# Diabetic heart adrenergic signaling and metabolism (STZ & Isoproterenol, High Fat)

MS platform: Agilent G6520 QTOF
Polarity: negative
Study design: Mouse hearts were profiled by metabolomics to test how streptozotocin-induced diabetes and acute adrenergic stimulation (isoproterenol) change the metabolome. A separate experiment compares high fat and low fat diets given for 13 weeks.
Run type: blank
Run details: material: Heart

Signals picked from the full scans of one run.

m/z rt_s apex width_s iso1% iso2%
360.124 1635 8.2e2 8 - -
385.064 1635 7.7e2 17 - -
390.251 1635 7.5e2 7 - -
469.945 1635 6.8e2 53 - -
361.190 1635 6.7e2 22 - -
1010.006 1635 6.0e2 34 - -
607.388 1636 7.6e2 15 - -
423.245 1636 7.1e2 8 - -
176.927 1636 5.4e2 12 - -
485.278 1636 5.3e2 20 - -
297.153 1637 1.3e3 10 - -
353.200 1637 1.1e3 10 - -
314.905 1637 9.0e2 10 - -
580.964 1637 8.6e2 10 - -
644.962 1637 7.9e2 11 - -
475.293 1637 7.0e2 11 - -
380.900 1637 6.6e2 6 - -
709.358 1637 5.3e2 4 - -
476.324 1638 5.4e2 26 - -
291.091 1639 1.0e3 4 - -
581.362 1639 6.8e2 5 - -
136.892 1639 5.8e2 21 - -
547.108 1639 5.5e2 13 - -
474.275 1639 5.4e2 10 - -
289.907 1640 5.3e2 10 - -
330.915 1641 9.2e2 7 - -
321.207 1641 6.0e2 7 - -
367.230 1642 9.2e2 6 - -
323.185 1642 9.0e2 14 - -
192.067 1642 7.9e2 14 - -
673.370 1642 7.2e2 42 57 -
280.985 1642 6.6e2 31 - -
408.280 1642 6.0e2 12 - -
569.097 1643 1.0e3 19 - -
98.952 1643 5.6e2 18 - -
1112.993 1644 9.2e2 8 - -
939.001 1645 1.1e3 122 - -
463.115 1645 1.1e3 9 - -
485.090 1645 1.1e3 15 - -
447.272 1645 1.0e3 9 - -
316.884 1645 8.6e2 55 - -
435.280 1645 7.8e2 20 - -
789.988 1645 6.1e2 18 - -
487.080 1646 1.1e3 12 42 -
593.127 1646 8.1e2 16 - -
380.909 1646 7.4e2 8 - -
519.364 1646 6.9e2 11 - -
581.960 1646 6.9e2 125 - -
539.142 1646 6.1e2 23 - -
404.231 1646 5.3e2 14 - -
349.203 1647 1.0e3 11 - -
599.312 1647 9.6e2 10 - -
587.105 1647 7.3e2 6 - -
444.976 1648 6.0e2 17 - -
275.108 1649 8.9e2 87 - -
581.368 1649 6.8e2 41 - -
343.994 1649 5.6e2 38 - -
617.349 1649 5.4e2 6 - -
195.908 1650 1.0e3 37 - -
337.206 1651 1.3e3 14 - -
289.057 1651 1.1e3 8 - -
310.905 1651 8.2e2 28 - -
230.918 1651 5.7e2 57 - -
381.233 1652 1.4e3 8 - -
449.294 1652 8.7e2 24 - -
425.261 1652 8.6e2 8 - -
338.898 1652 6.9e2 23 - -
673.362 1652 5.8e2 11 - -
350.858 1652 5.8e2 13 - -
513.292 1652 5.7e2 27 - -
314.909 1653 9.9e2 14 - -
469.275 1653 7.4e2 9 - -
329.284 1653 6.1e2 10 - -
591.337 1653 5.9e2 16 - -
259.921 1654 1.3e3 39 - -
285.101 1654 1.1e3 13 - -
466.128 1654 8.6e2 15 - -
280.902 1654 7.4e2 15 - -
638.949 1654 5.7e2 10 - -
713.187 1654 5.7e2 9 - -
311.169 1655 1.3e3 22 - -
351.222 1655 1.2e3 9 - -
155.947 1655 8.8e2 21 - -
318.886 1655 7.1e2 21 - -
260.920 1656 1.1e3 41 - -
233.046 1656 1.1e3 39 - -
289.062 1656 1.0e3 22 - -
475.307 1656 6.9e2 14 - -
461.277 1657 1.0e3 33 - -
432.263 1657 6.8e2 11 - -
434.291 1658 7.8e2 16 - -
281.253 1658 6.9e2 6 - -
463.289 1658 6.3e2 5 - -
416.270 1659 8.2e2 46 - -
395.247 1659 7.0e2 9 - -
395.867 1659 5.4e2 26 - -
247.050 1660 8.9e2 9 - -
174.061 1660 8.1e2 22 - -
473.286 1660 7.9e2 16 - -
439.276 1660 5.7e2 10 - -
